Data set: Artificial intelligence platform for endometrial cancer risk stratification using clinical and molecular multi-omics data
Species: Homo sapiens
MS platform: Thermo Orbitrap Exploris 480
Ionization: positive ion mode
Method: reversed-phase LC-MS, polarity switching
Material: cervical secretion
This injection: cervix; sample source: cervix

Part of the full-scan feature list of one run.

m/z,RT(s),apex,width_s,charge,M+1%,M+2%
254.983,39,2.0e6,5,-,-,-
726.934,39,1.9e6,3,-,-,-
601.091,39,1.8e6,3,-,-,-
355.083,39,1.7e6,4,-,-,-
316.920,39,1.7e6,4,-,-,-
138.938,39,1.5e6,5,-,-,-
1171.030,39,1.5e6,3,-,-,-
578.903,39,1.4e6,3,-,-,-
95.444,39,1.4e6,3,-,-,-
892.509,39,1.4e6,3,-,-,-
86.333,39,1.3e6,3,-,-,-
130.086,39,1.2e6,5,-,-,-
516.965,39,1.0e6,3,-,-,-
220.941,39,1.0e6,3,-,-,-
155.068,39,8.0e5,10,-,-,-
796.928,40,4.1e6,2,-,-,-
508.935,40,4.0e6,2,-,-,-
670.943,40,3.6e6,3,-,-,-
574.963,40,3.4e6,2,-,-,-
810.904,40,3.4e6,2,-,-,-
876.931,40,2.9e6,2,-,-,-
426.931,40,2.9e6,3,-,-,-
440.908,40,1.6e6,3,-,-,-
524.877,41,4.6e6,3,-,-,-
400.889,41,3.3e6,3,-,-,-
584.833,41,3.2e6,3,-,-,-
542.848,41,2.9e6,3,-,-,-
682.810,41,2.8e6,3,-,-,-
600.807,41,2.8e6,3,-,-,-
748.839,41,2.8e6,2,-,-,-
540.851,41,2.7e6,3,-,-,-
402.886,41,2.6e6,3,-,-,-
582.835,41,2.6e6,2,-,-,-
502.830,41,2.6e6,3,-,-,-
162.951,41,2.5e6,4,-,-,-
680.812,41,2.3e6,2,-,-,-
740.768,41,2.2e6,3,-,-,-
822.772,41,2.2e6,3,-,-,-
516.807,41,2.1e6,3,-,-,-
302.913,41,2.1e6,3,-,-,-
664.839,41,2.0e6,3,-,-,-
446.868,41,2.0e6,3,-,-,-
598.810,41,1.9e6,3,-,-,-
476.819,41,1.9e6,3,-,-,-
362.868,41,1.7e6,3,-,-,-
462.842,41,1.7e6,3,-,-,-
292.876,41,1.7e6,3,-,-,-
724.794,41,1.7e6,3,-,-,-
616.781,41,1.7e6,3,-,-,-
656.768,41,1.6e6,2,-,-,-
642.791,41,1.6e6,3,-,-,-
684.808,41,1.4e6,3,-,-,-
880.730,41,1.4e6,3,-,-,-
586.830,41,1.3e6,2,-,-,-
528.872,41,1.3e6,2,-,-,-
318.886,41,1.2e6,3,-,-,-
164.948,41,1.2e6,3,-,-,-
320.884,41,1.1e6,3,-,-,-
562.787,41,1.0e6,3,-,-,-
304.910,41,9.4e5,3,-,-,-
436.801,41,4.0e6,3,-,-,-
420.827,41,3.9e6,3,-,-,-
418.830,41,3.1e6,3,-,-,-
434.804,41,2.5e6,3,-,-,-
252.858,41,2.4e6,3,-,-,-
658.765,41,2.3e6,3,-,-,-
518.804,41,2.2e6,3,-,-,-
500.833,41,1.9e6,3,-,-,-
254.855,41,1.9e6,3,-,-,-
474.822,41,1.9e6,3,-,-,-
349.966,41,1.8e6,3,-,-,-
422.824,41,1.6e6,3,-,-,-
278.868,41,1.6e6,3,-,-,-
438.798,41,1.6e6,3,-,-,-
376.845,41,1.5e6,3,-,-,-
360.871,41,1.5e6,3,-,-,-
660.763,41,1.3e6,3,-,-,-
602.805,41,1.3e6,3,-,-,-
284.009,41,1.3e6,3,-,-,-
144.063,41,1.3e6,3,-,-,-
378.842,41,1.2e6,3,-,-,-
116.891,41,1.0e6,6,-,-,-
580.001,41,9.3e5,3,-,-,-
416.863,41,7.5e5,3,-,-,-
614.784,41,7.3e5,3,-,-,-
296.066,42,4.1e6,3,-,-,-
333.992,42,3.5e6,3,-,-,-
309.948,42,3.4e6,3,-,-,-
219.027,42,2.8e6,3,-,-,-
201.934,42,2.7e6,5,-,-,-
251.989,42,2.5e6,3,-,-,-
120.003,42,1.4e6,4,-,-,-
311.944,42,1.2e6,3,-,-,-
225.035,42,1.0e6,4,-,-,-
367.906,42,1.0e6,3,-,-,-
449.909,42,7.9e5,3,-,-,-
327.918,42,6.7e5,3,-,-,-
310.040,42,6.4e5,3,-,-,-
383.880,42,6.3e5,3,-,-,-
207.014,43,3.2e6,4,-,-,-
